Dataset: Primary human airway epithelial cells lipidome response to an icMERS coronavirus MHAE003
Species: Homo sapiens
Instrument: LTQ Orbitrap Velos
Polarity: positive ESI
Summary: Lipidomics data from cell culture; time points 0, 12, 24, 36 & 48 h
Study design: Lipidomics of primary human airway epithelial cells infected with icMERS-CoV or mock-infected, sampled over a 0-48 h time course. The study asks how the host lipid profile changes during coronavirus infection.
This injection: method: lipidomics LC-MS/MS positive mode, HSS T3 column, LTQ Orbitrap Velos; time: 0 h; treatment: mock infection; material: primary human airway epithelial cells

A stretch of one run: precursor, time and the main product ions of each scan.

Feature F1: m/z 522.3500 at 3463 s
strong (>30%): 504.734
medium (5-30%): 285.351 505.724

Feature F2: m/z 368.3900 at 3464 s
strong (>30%): 350.400
medium (5-30%): 97.113 310.367 312.256 322.399 323.336 332.339 340.411 351.359
weak (<5%): 85.114 135.094 214.180 234.190 255.279 268.255 296.342 308.278 309.122 325.765 327.205 333.410 349.434

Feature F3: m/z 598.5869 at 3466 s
strong (>30%): 542.404 580.766
medium (5-30%): 204.188 230.236 248.176 299.354 386.362 467.687 496.459 524.619 535.597 538.652 540.726 541.386 553.730 562.720 563.678 579.760 581.735
weak (<5%): 433.959 440.741 543.085

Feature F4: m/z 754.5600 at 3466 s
strong (>30%): 364.312 390.313 391.317 392.326 736.656
medium (5-30%): 363.322 365.348
weak (<5%): 388.197 389.365 613.573 695.556 735.856 737.386

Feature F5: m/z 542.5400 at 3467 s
strong (>30%): 524.531
medium (5-30%): 256.263 257.267 266.284 267.287 268.290 284.295 285.298 286.301 303.308 506.520
weak (<5%): 95.086 96.089 97.101 109.101 258.270 302.307 304.311 522.523

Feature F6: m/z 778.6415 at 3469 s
strong (>30%): 184.073 185.077 186.077
medium (5-30%): 95.086 125.000 187.081
weak (<5%): 93.071 97.101 126.078 135.116 176.830 317.712 338.744 375.458 405.962 483.545 532.185 553.351 621.083 692.472

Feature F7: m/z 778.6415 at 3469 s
strong (>30%): 637.689
medium (5-30%): 184.163 593.730 623.485 720.802 735.518 743.722 760.744
weak (<5%): 185.147 186.176 218.084 388.431 389.411 390.387 391.396 413.469 416.482 417.490 639.033 691.521 715.870 761.801

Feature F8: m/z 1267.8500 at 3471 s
strong (>30%): 744.673 746.716 786.820 814.566 964.829 985.185 994.889 1127.205 1209.425 1234.107
medium (5-30%): 377.423 537.973 573.443 590.384 662.475 844.347 861.465 880.400 890.061 1208.632 1243.617 1250.493

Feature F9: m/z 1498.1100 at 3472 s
strong (>30%): 603.635 604.613 605.701 629.616 630.751 744.749 745.670 746.647 752.616 753.652 754.725
medium (5-30%): 390.280 391.367 631.766 727.723 728.658 770.705 771.698 772.780 775.738 994.101 994.948

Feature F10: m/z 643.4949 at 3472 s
strong (>30%): 587.586 624.692 625.661
medium (5-30%): 264.303 286.280 359.371 405.395 517.503 531.672 582.935 585.663 586.659 597.591 607.902 611.593
weak (<5%): 266.288 363.398 448.533 530.789 569.551 583.728 598.650

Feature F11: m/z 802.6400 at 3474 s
strong (>30%): 184.005 185.013 744.725
medium (5-30%): 186.112 453.347 499.401 603.679 617.708 661.686 741.832 743.847 784.681
weak (<5%): 282.273 309.329 310.381 364.423 390.430 439.465 471.389 501.421 605.716 759.506

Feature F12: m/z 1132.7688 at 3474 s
strong (>30%): 627.651 628.904 646.715 647.504 970.980 1020.995 1115.221
medium (5-30%): 280.270 501.421 505.439 530.433 566.794 622.489 654.598 792.740 807.700 992.203 1044.124 1073.130 1097.122 1103.286 1114.301

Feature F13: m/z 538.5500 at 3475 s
strong (>30%): 239.235 267.281 281.311 520.650
medium (5-30%): 239.923 282.316 283.181 299.340 300.346 323.364 521.422
weak (<5%): 211.202 268.104 295.332 296.359 475.513 478.666 492.708 493.546 505.072 519.714

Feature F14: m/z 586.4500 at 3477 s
strong (>30%): 474.321 530.384 586.446
medium (5-30%): 296.331 297.335 299.319 300.320 427.434 428.439 440.447 441.450 442.452 455.464 469.483 473.319 483.497 525.542 529.378 539.560 540.560 567.590 568.601

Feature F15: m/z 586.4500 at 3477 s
strong (>30%): 530.489 567.705
medium (5-30%): 474.435 529.523 531.131 539.703 568.694
weak (<5%): 299.370 396.674 440.535 442.525 454.652 465.665 469.548 473.495 495.748 497.670 509.703 525.781 540.658 549.783 551.773

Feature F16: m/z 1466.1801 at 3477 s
strong (>30%): 720.728 721.709 744.671 745.725 746.711
medium (5-30%): 719.927 722.683 734.713 735.755 758.701 759.726 760.733 928.664 929.770 1407.314
weak (<5%): 718.747 736.764 747.744 903.721 904.882 927.601 1406.363

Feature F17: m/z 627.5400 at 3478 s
strong (>30%): 341.324 571.500 609.705
medium (5-30%): 171.080 177.108 199.075 267.237 269.202 325.322 339.379 343.322 608.690
weak (<5%): 143.026 145.150 157.099 175.075 185.126 213.168 229.159 283.328 287.307 570.461

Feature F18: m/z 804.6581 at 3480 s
strong (>30%): 184.073
medium (5-30%): 97.101 185.077 186.078
weak (<5%): 95.085 109.101 111.117 121.102 123.117 124.999 131.070 135.116 174.019 187.080 265.254 273.256 291.268 573.456 605.539 619.605 629.547 793.261

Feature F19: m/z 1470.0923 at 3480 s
strong (>30%): 184.073
medium (5-30%): 125.001 185.077 186.078 603.526 1262.985
weak (<5%): 191.092 199.185 243.849 260.205 284.210 333.729 357.298 482.385 541.389 586.183 1101.372 1111.625 1257.679 1260.608 1263.209 1362.856

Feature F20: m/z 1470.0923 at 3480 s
strong (>30%): 603.642 726.623 744.621
medium (5-30%): 364.256 721.801 722.762 747.837 748.739 749.774 967.044
weak (<5%): 363.329 585.671 604.351 629.717 708.580 720.673 723.710 745.423 746.688 770.377 794.770 966.393

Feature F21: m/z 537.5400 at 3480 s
strong (>30%): 282.279 299.305
medium (5-30%): 281.295
weak (<5%): 537.533

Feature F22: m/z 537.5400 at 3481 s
strong (>30%): 282.288 299.325 519.600
medium (5-30%): 520.269
weak (<5%): 265.286 282.910 300.211 309.379 480.535 481.455 504.196 518.703

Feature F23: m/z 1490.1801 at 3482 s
strong (>30%): 744.732 745.737 746.761
medium (5-30%): 720.721 758.862 759.854 760.774 770.756 927.806 1431.404
weak (<5%): 603.731 604.731 721.695 734.769 747.534 769.992 784.834 831.978 928.980 929.824 953.901 1430.445

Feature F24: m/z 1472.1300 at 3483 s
strong (>30%): 603.604 604.580 605.601 726.707 727.702 728.787 744.675 745.689 746.648
medium (5-30%): 363.352 364.356 365.315 606.544 629.805 720.855 770.788 967.017 967.900 968.995
weak (<5%): 578.473 630.630 709.593

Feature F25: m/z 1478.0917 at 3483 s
strong (>30%): 726.682 752.706 974.893
medium (5-30%): 363.427 364.305 585.673 611.708 733.619 734.812 744.802 745.905 746.814 752.011 948.837
weak (<5%): 708.781 718.719 720.758 732.652 758.764 760.845 772.778 1337.356

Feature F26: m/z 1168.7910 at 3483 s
strong (>30%): 510.429 664.804 682.818 768.740 844.954 1006.966 1056.941 1151.162
medium (5-30%): 297.354 462.530 507.428 584.801 585.735 628.719 640.560 681.627 808.702 813.819 879.716 1007.840 1125.243 1152.019

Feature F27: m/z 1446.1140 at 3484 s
strong (>30%): 629.616 770.616
medium (5-30%): 364.408 676.667 768.941 993.011
weak (<5%): 528.477 577.823 578.687 603.884 630.693 658.755 718.728 719.597 720.591 727.840 728.726 744.720 746.791 863.106 943.095

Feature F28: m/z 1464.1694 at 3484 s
strong (>30%): 720.725 744.702
medium (5-30%): 718.666 719.700 734.695 746.718 758.723 903.800 927.883 1405.280
weak (<5%): 721.784 732.733 745.758 760.883 901.805 927.159 929.888

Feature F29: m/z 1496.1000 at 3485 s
strong (>30%): 184.073
medium (5-30%): 185.076 629.547 1268.678 1297.335
weak (<5%): 147.010 255.287 436.427 437.696 444.089 543.895 571.147 963.086 1033.647 1079.172 1205.061 1233.645 1256.263 1263.101 1321.302 1450.332 1458.119

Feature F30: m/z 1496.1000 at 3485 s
strong (>30%): 629.667 770.639
medium (5-30%): 364.397 726.618 747.820 748.763 993.023
weak (<5%): 363.407 585.808 603.705 628.738 630.308 720.843 721.781 727.715 744.628 746.693 749.850 752.762 761.777 771.370 775.782
